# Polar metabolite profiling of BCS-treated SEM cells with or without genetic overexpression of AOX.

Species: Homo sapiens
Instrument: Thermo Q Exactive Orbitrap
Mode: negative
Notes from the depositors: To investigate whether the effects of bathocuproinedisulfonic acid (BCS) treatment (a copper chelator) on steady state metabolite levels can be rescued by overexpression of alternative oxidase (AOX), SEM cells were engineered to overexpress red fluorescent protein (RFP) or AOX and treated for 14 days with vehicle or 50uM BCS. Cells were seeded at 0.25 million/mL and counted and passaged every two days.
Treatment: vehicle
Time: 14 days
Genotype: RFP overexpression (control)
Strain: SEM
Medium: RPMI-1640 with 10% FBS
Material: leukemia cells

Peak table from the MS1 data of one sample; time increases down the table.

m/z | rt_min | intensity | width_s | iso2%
336.062 | 8.18 | 1.1e6 | 8 | -
339.075 | 8.18 | 4.3e5 | 9 | -
87.009 | 8.18 | 1.2e6 | 57 | -
112.988 | 8.18 | 7.9e5 | 9 | -
329.073 | 8.18 | 2.6e5 | 8 | -
376.050 | 8.18 | 1.7e5 | 21 | -
235.170 | 8.18 | 1.2e5 | 3 | -
351.055 | 8.18 | 8.5e4 | 8 | -
507.011 | 8.18 | 6.5e4 | 7 | -
378.014 | 8.18 | 6.0e4 | 8 | -
308.067 | 8.21 | 1.3e6 | 7 | -
263.058 | 8.21 | 8.0e5 | 8 | -
341.018 | 8.21 | 6.2e5 | 7 | -
163.032 | 8.21 | 4.4e5 | 12 | -
313.023 | 8.21 | 3.7e5 | 6 | -
299.062 | 8.21 | 3.5e5 | 7 | -
357.067 | 8.21 | 3.4e5 | 7 | -
160.842 | 8.21 | 2.1e5 | 9 | -
163.080 | 8.21 | 2.0e5 | 8 | -
101.004 | 8.21 | 1.9e5 | 9 | -
262.062 | 8.21 | 1.6e5 | 7 | -
357.057 | 8.21 | 1.5e5 | 12 | -
181.072 | 8.21 | 1.2e5 | 10 | -
338.078 | 8.21 | 1.2e5 | 12 | -
230.067 | 8.21 | 1.0e5 | 6 | -
326.073 | 8.21 | 9.6e4 | 7 | -
247.027 | 8.21 | 8.8e4 | 4 | -
371.029 | 8.21 | 8.0e4 | 6 | -
449.074 | 8.21 | 7.1e4 | 10 | -
135.971 | 8.21 | 6.4e4 | 6 | -
248.079 | 8.21 | 5.9e4 | 6 | -
317.994 | 8.23 | 1.7e5 | 9 | -
589.031 | 8.23 | 1.3e5 | 4 | -
403.556 | 8.23 | 1.2e5 | 6 | -
485.029 | 8.23 | 9.9e4 | 4 | -
418.996 | 8.23 | 9.6e4 | 8 | -
192.989 | 8.23 | 8.8e4 | 6 | -
381.988 | 8.23 | 6.8e4 | 12 | -
405.006 | 8.23 | 6.2e4 | 4 | -
369.067 | 8.23 | 6.2e4 | 7 | -
293.051 | 8.23 | 5.8e4 | 9 | -
323.080 | 8.23 | 5.6e4 | 7 | -
307.085 | 8.25 | 6.4e4 | 6 | -
213.982 | 8.26 | 7.5e5 | 63 | -
177.040 | 8.26 | 6.7e5 | 10 | -
124.988 | 8.26 | 4.8e5 | 19 | -
241.012 | 8.26 | 3.2e5 | 12 | -
350.054 | 8.26 | 3.0e5 | 6 | -
352.057 | 8.26 | 2.8e5 | 9 | -
239.003 | 8.26 | 2.7e5 | 7 | -
808.123 | 8.26 | 2.5e5 | 12 | -
352.070 | 8.26 | 2.3e5 | 10 | -
185.969 | 8.26 | 2.0e5 | 9 | -
170.008 | 8.26 | 1.5e5 | 7 | -
349.058 | 8.26 | 1.5e5 | 6 | -
271.067 | 8.26 | 1.5e5 | 7 | -
318.986 | 8.26 | 1.3e5 | 8 | -
458.068 | 8.26 | 1.3e5 | 4 | -
643.005 | 8.26 | 1.3e5 | 7 | -
353.089 | 8.26 | 1.2e5 | 4 | -
247.004 | 8.26 | 1.2e5 | 4 | -
338.973 | 8.26 | 1.1e5 | 6 | -
325.095 | 8.26 | 1.0e5 | 7 | -
189.041 | 8.26 | 9.4e4 | 6 | -
660.980 | 8.26 | 9.1e4 | 6 | -
118.015 | 8.26 | 8.4e4 | 9 | -
354.068 | 8.26 | 8.4e4 | 12 | -
238.007 | 8.26 | 7.9e4 | 4 | -
273.073 | 8.26 | 7.5e4 | 6 | -
305.033 | 8.26 | 7.1e4 | 7 | -
297.153 | 8.26 | 7.0e4 | 4 | -
435.055 | 8.26 | 6.8e4 | 4 | -
318.036 | 8.26 | 6.6e4 | 3 | -
264.061 | 8.26 | 6.0e4 | 4 | -
563.043 | 8.26 | 5.9e4 | 12 | -
266.003 | 8.26 | 5.7e4 | 3 | -
638.998 | 8.26 | 5.6e4 | 7 | -
353.054 | 8.28 | 8.7e5 | 10 | -
342.980 | 8.28 | 1.6e5 | 10 | -
512.041 | 8.28 | 6.3e4 | 9 | -
309.046 | 8.28 | 1.4e6 | 9 | -
334.059 | 8.28 | 5.1e5 | 10 | -
145.059 | 8.28 | 3.8e5 | 7 | -
567.049 | 8.28 | 2.0e5 | 7 | -
343.052 | 8.28 | 1.8e5 | 7 | -
319.995 | 8.28 | 1.5e5 | 9 | -
172.025 | 8.28 | 1.3e5 | 24 | -
217.048 | 8.28 | 1.3e5 | 7 | -
133.014 | 8.28 | 1.3e5 | 7 | -
318.064 | 8.28 | 1.2e5 | 9 | -
229.959 | 8.28 | 1.1e5 | 10 | -
351.073 | 8.28 | 9.9e4 | 4 | -
315.057 | 8.28 | 9.7e4 | 4 | -
199.991 | 8.28 | 9.1e4 | 12 | -
534.022 | 8.28 | 8.6e4 | 10 | -
664.987 | 8.28 | 8.4e4 | 9 | -
476.027 | 8.28 | 6.3e4 | 6 | -
395.064 | 8.28 | 5.8e4 | 4 | -
92.928 | 8.31 | 3.6e5 | 12 | -
323.043 | 8.31 | 3.1e5 | 7 | -
246.057 | 8.31 | 2.8e5 | 12 | 39
152.996 | 8.31 | 1.8e5 | 18 | -
226.905 | 8.31 | 1.2e5 | 7 | -
322.046 | 8.31 | 9.9e4 | 4 | -
290.069 | 8.31 | 8.6e4 | 4 | -
319.048 | 8.31 | 7.3e4 | 7 | -
243.051 | 8.31 | 5.9e4 | 4 | -
403.010 | 8.31 | 5.5e4 | 4 | -
289.037 | 8.33 | 7.4e5 | 6 | -
382.063 | 8.33 | 4.1e5 | 14 | -
317.032 | 8.33 | 4.0e5 | 10 | -
94.925 | 8.33 | 3.4e5 | 12 | -
179.056 | 8.33 | 3.0e5 | 12 | -
351.038 | 8.33 | 2.5e5 | 13 | -
138.015 | 8.33 | 2.2e5 | 15 | -
288.041 | 8.33 | 1.8e5 | 6 | -
222.992 | 8.33 | 1.7e5 | 7 | -
333.027 | 8.33 | 1.4e5 | 4 | -
333.062 | 8.33 | 1.4e5 | 9 | -
356.999 | 8.33 | 1.2e5 | 7 | -
246.021 | 8.33 | 1.2e5 | 18 | -
277.056 | 8.33 | 1.1e5 | 21 | -
346.059 | 8.33 | 1.1e5 | 12 | -
350.042 | 8.33 | 9.8e4 | 6 | -
401.124 | 8.33 | 7.5e4 | 4 | -
357.032 | 8.33 | 7.4e4 | 12 | -
269.248 | 8.33 | 7.2e4 | 4 | -
316.036 | 8.33 | 6.9e4 | 12 | -
242.007 | 8.33 | 6.6e4 | 6 | -
513.025 | 8.33 | 6.3e4 | 12 | -
617.073 | 8.33 | 6.2e4 | 3 | -
327.017 | 8.33 | 6.0e4 | 7 | -
359.041 | 8.33 | 5.8e4 | 4 | -
321.028 | 8.33 | 5.7e4 | 3 | -
144.007 | 8.36 | 1.3e6 | 12 | -
88.040 | 8.36 | 1.2e6 | 18 | -
182.988 | 8.36 | 1.1e6 | 9 | -
216.993 | 8.36 | 8.2e5 | 9 | -
196.986 | 8.36 | 5.9e5 | 9 | -
116.007 | 8.36 | 3.9e5 | 9 | -
158.993 | 8.36 | 2.7e5 | 15 | -
178.975 | 8.36 | 2.5e5 | 7 | -
100.012 | 8.36 | 2.1e5 | 19 | -
114.020 | 8.36 | 1.8e5 | 33 | -
100.040 | 8.36 | 1.6e5 | 15 | -
143.035 | 8.36 | 1.4e5 | 7 | -
397.964 | 8.36 | 1.0e5 | 4 | -
247.004 | 8.36 | 9.4e4 | 4 | -
375.998 | 8.36 | 9.3e4 | 11 | -
299.022 | 8.36 | 8.0e4 | 6 | -
385.052 | 8.36 | 7.8e4 | 6 | -
243.974 | 8.36 | 7.7e4 | 8 | -
449.037 | 8.36 | 7.4e4 | 6 | -
425.003 | 8.36 | 7.1e4 | 3 | -
381.081 | 8.36 | 6.5e4 | 13 | -
105.019 | 8.38 | 1.3e6 | 29 | -
345.027 | 8.38 | 8.6e5 | 8 | -
112.988 | 8.38 | 7.5e5 | 6 | -
212.002 | 8.38 | 6.3e5 | 19 | -
319.031 | 8.38 | 4.5e5 | 10 | -
244.023 | 8.38 | 4.4e5 | 15 | -
371.047 | 8.38 | 3.3e5 | 7 | -
336.057 | 8.38 | 2.5e5 | 7 | -
403.061 | 8.38 | 2.0e5 | 13 | -
198.984 | 8.38 | 1.5e5 | 12 | -
361.022 | 8.38 | 1.5e5 | 9 | -
305.015 | 8.38 | 1.4e5 | 10 | -
366.069 | 8.38 | 1.2e5 | 11 | -
243.009 | 8.38 | 1.2e5 | 4 | -
275.041 | 8.38 | 1.0e5 | 15 | -
353.036 | 8.38 | 9.4e4 | 8 | -
294.009 | 8.38 | 9.3e4 | 6 | -
294.994 | 8.38 | 9.2e4 | 24 | -
117.008 | 8.38 | 8.7e4 | 7 | -
360.038 | 8.38 | 6.6e4 | 6 | -
373.023 | 8.38 | 6.0e4 | 7 | -
285.955 | 8.38 | 5.6e4 | 4 | -
88.004 | 8.41 | 1.3e6 | 15 | -
160.025 | 8.41 | 6.2e5 | 14 | -
384.050 | 8.41 | 2.9e5 | 7 | -
344.030 | 8.41 | 2.8e5 | 9 | -
389.052 | 8.41 | 2.2e5 | 9 | -
183.007 | 8.41 | 1.3e5 | 16 | -
404.044 | 8.41 | 1.2e5 | 14 | -
249.991 | 8.41 | 8.4e4 | 6 | -
342.045 | 8.41 | 7.7e4 | 14 | -
359.042 | 8.41 | 7.0e4 | 4 | -
320.063 | 8.41 | 6.4e4 | 24 | -
358.016 | 8.41 | 5.7e4 | 9 | -
409.043 | 8.43 | 1.0e6 | 12 | 5
379.033 | 8.43 | 9.0e5 | 7 | -
390.049 | 8.43 | 8.5e5 | 9 | -
390.036 | 8.43 | 8.0e5 | 10 | -
408.060 | 8.43 | 5.7e5 | 17 | -
406.044 | 8.43 | 3.0e5 | 15 | -
374.054 | 8.43 | 2.6e5 | 11 | 18
408.047 | 8.43 | 2.4e5 | 17 | -
378.036 | 8.43 | 2.1e5 | 6 | -
397.043 | 8.43 | 1.9e5 | 6 | -
137.024 | 8.43 | 1.5e5 | 39 | -
